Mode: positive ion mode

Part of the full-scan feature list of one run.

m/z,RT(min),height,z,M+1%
1842.423,4.27,9.1e0,-,-
540.595,4.27,9.1e0,-,-
1836.392,4.28,4.9e1,-,-
341.138,4.28,2.4e1,-,-
435.238,4.28,1.2e1,-,-
486.013,4.28,9.1e0,-,-
1211.316,4.29,4.9e1,1,53
325.044,4.29,2.2e1,-,-
1060.521,4.30,5.8e1,-,-
529.048,4.30,3.0e1,-,-
636.248,4.30,4.8e1,-,-
618.149,4.30,2.2e1,-,-
530.055,4.30,1.8e1,-,-
567.150,4.31,1.2e1,-,-
100.509,4.31,9.1e0,-,-
577.165,4.32,5.6e1,-,-
158.010,4.32,1.9e1,-,-
787.234,4.33,2.9e1,-,-
817.218,4.33,2.7e1,-,-
115.966,4.33,8.7e0,-,-
145.930,4.35,1.1e1,-,-
593.150,4.36,4.2e1,-,-
609.295,4.36,3.8e1,-,-
785.698,4.37,1.6e1,-,-
112.016,4.37,1.4e1,-,-
171.994,4.37,9.1e0,-,-
779.191,4.38,5.5e1,-,-
202.095,4.38,3.2e1,-,-
665.087,4.38,1.7e1,-,-
536.230,4.39,5.8e1,-,-
147.046,4.39,2.1e1,-,-
516.305,4.40,1.5e1,-,-
841.137,4.41,4.5e1,1,55
803.213,4.41,1.5e1,-,-
1573.414,4.41,5.8e1,-,-
785.196,4.41,4.2e1,-,-
786.212,4.41,3.6e1,-,-
316.226,4.41,3.3e1,-,-
647.162,4.42,5.4e1,-,-
373.251,4.42,5.4e1,-,-
